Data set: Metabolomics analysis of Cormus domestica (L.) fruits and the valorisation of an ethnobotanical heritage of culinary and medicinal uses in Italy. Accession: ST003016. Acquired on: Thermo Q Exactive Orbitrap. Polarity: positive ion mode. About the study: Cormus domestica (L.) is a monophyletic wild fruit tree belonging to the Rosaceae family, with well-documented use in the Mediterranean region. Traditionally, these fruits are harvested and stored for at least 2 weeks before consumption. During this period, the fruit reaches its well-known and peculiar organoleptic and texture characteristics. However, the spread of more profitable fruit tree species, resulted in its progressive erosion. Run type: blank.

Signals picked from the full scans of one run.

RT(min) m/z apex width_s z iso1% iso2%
10.80 356.2789 2.7e6 3 - - -
10.82 379.2815 2.0e7 2 1 22 2
10.84 116.9857 6.1e7 4 - - -
10.84 408.3080 4.6e6 2 1 24 -
10.84 228.1955 2.8e6 2 - - -
10.86 134.9963 9.8e6 237 - - -
10.86 87.0803 3.5e7 6 - - -
10.88 116.9857 6.4e7 5 - - -
10.89 90.9765 1.9e7 34 - - -
10.94 90.9765 2.1e7 2 1 1 -
10.94 284.2945 2.7e6 2 1 21 -
10.96 413.3022 8.9e6 4 1 28 -
10.96 647.5691 1.2e7 2 1 44 9
10.97 90.9765 2.1e7 3 - - -
10.99 494.5654 1.9e7 2 1 37 7
10.99 149.0120 8.8e7 154 - - -
11.03 413.2660 4.5e8 2 1 25 4
11.03 803.5425 6.4e7 2 1 53 16
11.03 429.2395 1.2e7 2 1 29 7
11.03 481.2531 1.1e7 2 1 29 5
11.03 79.0752 3.4e6 9 - - -
11.03 391.2843 2.4e8 2 1 25 -
11.03 436.3417 4.4e7 2 1 29 5
11.03 450.3573 3.3e7 2 1 28 5
11.03 149.0230 3.2e7 2 1 9 -
11.03 181.0492 1.1e7 2 1 8 -
11.03 163.0387 1.1e7 2 1 9 -
11.03 464.3729 9.6e6 2 1 30 5
11.03 279.1588 7.2e6 3 1 15 -
11.03 475.2359 5.2e6 2 1 26 -
11.03 422.3260 2.8e6 2 1 34 -
11.04 783.5738 5.3e7 2 1 49 14
11.04 432.3679 2.9e6 2 1 29 -
11.05 393.2974 4.2e8 2 1 24 3
11.05 371.3156 1.5e8 2 1 24 3
11.05 763.6052 4.3e7 2 1 49 13
11.05 388.3418 3.0e7 2 1 26 3
11.05 416.3729 2.8e7 2 1 26 4
11.05 461.2844 7.8e6 2 1 29 -
11.05 455.2674 6.9e6 2 1 22 -
11.05 430.3885 5.2e6 2 1 25 -
11.05 259.1901 4.5e6 2 - - -
11.05 409.2709 8.0e6 3 1 25 8
11.06 90.9765 1.8e7 2 - - -
11.07 381.2971 1.4e7 2 1 22 3
11.08 116.9858 6.5e7 6 - - -
11.08 87.0803 4.6e7 9 - - -
11.10 90.9765 2.1e7 3 - - -
11.10 522.5968 4.6e7 2 1 39 8
11.10 471.2712 2.8e7 2 1 30 5
11.11 449.2892 8.8e6 2 1 23 4
11.15 116.9858 6.6e7 4 - - -
11.16 116.9857 6.7e7 2 - - -
11.19 87.0803 4.5e7 5 - - -
11.19 324.3258 4.3e6 2 1 24 -
11.19 346.3076 3.2e6 2 1 24 -
11.22 550.6279 3.1e7 3 1 41 8
11.23 116.9857 6.8e7 3 - - -
11.23 87.0804 4.2e7 3 - - -
11.25 90.9765 2.5e7 14 - - -
11.25 116.9858 6.9e7 3 - - -
11.25 442.3004 8.6e6 8 1 14 -
11.26 419.3147 8.4e6 6 1 30 -
11.29 441.2971 3.0e7 8 - - -
11.29 116.9858 7.0e7 3 - - -
11.31 87.0804 5.0e7 3 - - -
11.31 360.3234 2.5e7 2 1 24 3
11.31 338.3414 1.3e7 2 1 24 3
11.34 116.9857 7.2e7 3 - - -
11.34 455.3125 3.4e6 6 1 31 -
11.37 87.0803 4.9e7 5 - - -
11.37 90.9765 2.6e7 2 - - -
11.41 116.9857 7.4e7 3 - - -
11.41 87.0804 5.2e7 2 - - -
11.46 116.9857 7.4e7 2 - - -
11.46 177.9804 5.3e6 70 - - -
11.48 116.9857 7.4e7 3 - - -
11.49 449.3597 5.6e7 2 1 28 5
11.49 427.3776 6.6e6 2 1 27 -
11.50 149.0120 1.0e8 27 - - -
11.52 133.0344 4.2e7 60 - - -
11.54 87.0803 5.6e7 6 - - -
11.54 469.3282 3.6e6 2 1 31 -
11.54 116.9857 7.9e7 2 - - -
11.54 447.3440 3.2e6 6 1 33 -
11.57 449.3596 3.1e7 3 1 28 5
11.57 427.3776 3.7e6 2 1 31 -
11.57 394.3462 3.5e6 2 1 33 -
11.57 149.0119 1.1e8 6 - - -
11.61 90.9765 2.9e7 12 - - -
11.63 116.9857 7.9e7 3 - - -
11.66 116.9857 8.3e7 2 - - -
11.66 87.0803 5.1e7 7 - - -
11.66 133.0344 4.9e7 11 - - -
11.66 90.9765 2.8e7 1 - - -
11.70 90.9765 2.9e7 2 - - -
11.72 87.0804 4.9e7 2 - - -
11.73 87.0803 5.9e7 3 - - -
11.74 610.1835 7.0e6 2 1 58 40
11.76 116.9857 8.0e7 5 - - -
11.77 87.0803 5.0e7 3 - - -
11.77 133.0344 5.1e7 4 - - -
11.81 90.9765 3.0e7 3 - - -
11.82 149.0119 1.1e8 14 - - -
11.82 133.0344 5.5e7 3 - - -
11.84 116.9857 8.4e7 5 - - -
11.90 116.9857 8.6e7 3 - - -
11.90 133.0344 5.4e7 5 - - -
11.91 87.0803 5.1e7 7 - - -
11.93 87.0803 4.6e7 2 - - -
11.97 87.0803 5.1e7 3 - - -
11.99 149.0119 1.2e8 11 - - -
12.00 116.9857 8.6e7 11 - - -
12.01 87.0803 5.3e7 5 - - -
12.03 569.3814 1.7e8 3 1 36 8
12.03 547.3989 6.5e7 2 1 36 8
12.03 606.4719 1.0e7 2 1 42 8
12.03 592.4564 9.2e6 2 1 41 9
12.03 637.3679 8.6e6 2 1 35 9
12.03 620.4878 3.2e6 2 1 41 -
12.03 585.3544 5.6e6 3 1 40 9
12.05 497.3959 2.6e7 3 1 34 6
12.06 685.4348 9.4e6 2 1 50 9
12.06 663.4526 4.3e6 2 1 46 -
12.06 492.4405 4.1e6 2 1 36 -
12.06 513.3699 3.9e6 2 1 35 -
12.06 722.5264 3.7e6 3 1 57 14
12.16 87.0804 4.6e7 1 - - -
12.18 116.9857 8.8e7 2 - - -
12.18 133.0344 6.3e7 15 - - -
12.21 149.0119 1.2e8 11 - - -
12.24 116.9857 8.7e7 3 - - -
12.25 133.0344 6.9e7 4 - - -
12.27 87.0804 4.4e7 1 - - -
12.28 116.9857 9.2e7 3 - - -
12.28 133.0343 6.7e7 1 - - -
12.28 87.0803 5.3e7 3 - - -
12.29 90.9765 3.5e7 5 - - -
12.30 149.0119 1.2e8 5 - - -
12.31 116.9857 8.6e7 2 - - -
12.31 133.0344 6.9e7 3 - - -
12.32 90.9765 3.2e7 2 - - -
12.36 116.9857 8.8e7 3 - - -
12.36 133.0344 7.3e7 7 - - -
12.37 90.9765 3.4e7 3 - - -
12.37 281.0480 3.3e6 112 - - -
12.41 116.9857 9.1e7 2 - - -
12.41 87.0803 4.5e7 3 - - -
12.43 149.0119 1.2e8 8 - - -
12.43 116.9857 8.8e7 1 - - -
12.43 90.9765 3.4e7 1 - - -
12.45 149.0119 1.2e8 2 - - -
12.45 133.0344 7.3e7 3 - - -
12.46 116.9857 9.1e7 2 - - -
12.47 90.9765 3.3e7 2 - - -
12.48 116.9857 9.2e7 2 - - -
12.50 90.9765 3.4e7 1 - - -
12.50 149.0119 1.3e8 14 - - -
12.50 90.9765 3.4e7 3 - - -
12.51 116.9857 8.8e7 1 - - -
12.51 133.0344 7.4e7 1 - - -
12.53 116.9857 8.8e7 2 - - -
12.53 116.1432 3.8e6 137 - - -
12.53 799.6776 3.2e6 14 1 54 -
12.57 116.9857 9.3e7 3 - - -
12.57 177.9804 6.5e6 63 - - -
12.58 133.0344 7.8e7 5 - - -
12.59 74.0963 2.4e7 144 - - -
12.59 88.1119 1.3e7 139 - - -
12.60 87.0804 4.5e7 2 - - -
12.61 102.1276 1.8e7 145 - - -
12.61 294.9386 4.6e6 106 - - -
12.62 173.0781 2.7e6 123 - - -
12.64 116.9857 9.7e7 4 - - -
12.64 133.0344 7.9e7 3 - - -
12.64 87.0803 5.3e7 4 - - -
12.64 177.9804 7.4e6 6 1 5 -
12.64 157.0833 4.7e6 127 - - -
12.64 171.0988 3.4e6 112 - - -
12.65 430.9132 3.3e6 103 - - -
12.66 90.9765 3.5e7 12 - - -
12.66 226.9512 2.7e7 114 - - -
12.68 137.0656 2.8e6 97 - - -
12.69 553.4585 5.0e7 3 1 38 8
12.69 569.4323 1.1e7 3 1 36 9
12.69 576.5343 6.2e6 3 1 39 8
12.70 548.5030 8.7e6 3 1 38 7
12.70 288.9216 7.9e6 109 - - -
12.70 362.9258 4.2e6 108 - - -
12.70 356.9089 3.2e6 102 - - -
12.72 149.0119 1.3e8 9 - - -
12.72 90.9765 3.4e7 9 - - -
12.72 165.0606 1.8e7 96 - - -
12.72 142.0347 6.0e6 103 - - -
12.72 151.0449 4.8e6 96 - - -
12.74 177.9804 6.5e6 5 - - -
12.78 116.9857 9.7e7 6 - - -
12.84 116.9857 9.7e7 4 - - -
12.84 87.0803 5.6e7 8 - - -
12.86 90.9765 3.3e7 2 - - -
